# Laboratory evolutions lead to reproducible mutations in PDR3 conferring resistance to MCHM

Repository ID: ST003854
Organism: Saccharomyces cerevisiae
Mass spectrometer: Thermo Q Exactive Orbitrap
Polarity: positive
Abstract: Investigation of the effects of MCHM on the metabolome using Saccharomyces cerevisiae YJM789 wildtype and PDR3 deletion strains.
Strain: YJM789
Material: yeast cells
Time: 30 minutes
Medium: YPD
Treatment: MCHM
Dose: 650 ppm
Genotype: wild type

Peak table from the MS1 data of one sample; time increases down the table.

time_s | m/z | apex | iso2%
196 | 260.002 | 1.1e6 | -
196 | 271.917 | 1.1e6 | -
196 | 113.534 | 7.6e5 | -
196 | 169.991 | 7.2e5 | -
196 | 92.523 | 7.1e5 | -
196 | 260.925 | 5.9e5 | -
196 | 112.036 | 5.4e5 | -
196 | 70.511 | 5.2e5 | -
196 | 118.047 | 4.9e5 | -
196 | 193.974 | 4.9e5 | -
196 | 132.552 | 4.5e5 | -
196 | 173.117 | 4.1e5 | -
196 | 146.519 | 4.1e5 | -
196 | 109.042 | 3.2e5 | -
196 | 129.979 | 3.1e5 | -
196 | 212.033 | 2.7e5 | -
196 | 171.553 | 2.5e5 | -
196 | 79.516 | 2.4e5 | -
196 | 175.501 | 2.4e5 | -
196 | 189.980 | 2.4e5 | -
196 | 242.956 | 1.7e5 | -
196 | 91.524 | 1.6e5 | -
196 | 101.528 | 1.5e5 | -
196 | 63.005 | 1.4e5 | -
196 | 185.024 | 2.2e6 | -
196 | 112.039 | 2.1e6 | -
196 | 123.046 | 2.0e6 | -
196 | 130.509 | 1.8e6 | -
196 | 91.028 | 1.8e6 | -
196 | 171.006 | 1.7e6 | -
196 | 120.543 | 1.3e6 | -
196 | 146.500 | 1.3e6 | -
196 | 84.960 | 1.1e6 | -
196 | 190.505 | 1.1e6 | -
196 | 143.061 | 1.1e6 | -
196 | 227.046 | 1.0e6 | -
196 | 143.997 | 1.0e6 | -
196 | 123.546 | 9.1e5 | -
196 | 218.975 | 9.1e5 | -
196 | 79.019 | 8.4e5 | -
196 | 192.999 | 7.8e5 | -
196 | 163.491 | 7.6e5 | -
196 | 288.920 | 7.5e5 | -
196 | 178.997 | 7.4e5 | -
196 | 157.029 | 7.2e5 | -
196 | 102.049 | 6.7e5 | -
196 | 144.992 | 6.7e5 | -
196 | 167.515 | 6.5e5 | -
196 | 154.005 | 5.9e5 | -
196 | 240.162 | 5.7e5 | -
196 | 336.156 | 5.6e5 | -
196 | 168.011 | 5.5e5 | -
196 | 273.955 | 5.4e5 | -
196 | 103.533 | 5.1e5 | -
196 | 102.019 | 5.1e5 | -
196 | 56.966 | 5.1e5 | -
196 | 211.479 | 4.7e5 | -
196 | 82.020 | 4.5e5 | -
196 | 260.011 | 4.5e5 | -
196 | 167.506 | 4.2e5 | -
196 | 214.918 | 4.1e5 | -
196 | 191.089 | 3.9e5 | -
196 | 125.046 | 3.8e5 | -
196 | 181.491 | 3.8e5 | -
196 | 234.970 | 3.8e5 | -
196 | 184.003 | 3.6e5 | -
196 | 260.675 | 3.5e5 | -
196 | 100.531 | 3.4e5 | -
196 | 231.992 | 3.2e5 | -
196 | 113.538 | 3.1e5 | -
196 | 115.035 | 2.9e5 | -
196 | 225.030 | 2.9e5 | -
196 | 170.575 | 2.8e5 | -
196 | 348.933 | 2.8e5 | -
196 | 131.553 | 2.6e5 | -
196 | 231.971 | 2.6e5 | -
196 | 385.902 | 2.6e5 | -
196 | 181.040 | 2.6e5 | -
196 | 315.977 | 2.6e5 | -
196 | 199.510 | 2.5e5 | -
196 | 61.510 | 2.4e5 | -
196 | 266.938 | 2.2e5 | -
196 | 191.023 | 2.2e5 | -
196 | 148.019 | 2.1e5 | -
196 | 301.951 | 2.0e5 | -
196 | 211.018 | 1.9e5 | -
196 | 114.027 | 1.9e5 | -
196 | 205.515 | 1.9e5 | -
196 | 209.037 | 1.8e5 | -
196 | 123.548 | 1.7e5 | -
196 | 129.555 | 1.6e5 | -
196 | 131.011 | 1.5e5 | -
196 | 316.915 | 1.5e5 | -
197 | 145.515 | 1.2e6 | -
197 | 106.029 | 7.7e5 | -
197 | 226.146 | 7.0e5 | -
197 | 121.040 | 6.7e5 | -
197 | 143.011 | 6.3e5 | -
197 | 104.533 | 5.9e5 | -
197 | 436.715 | 5.3e5 | -
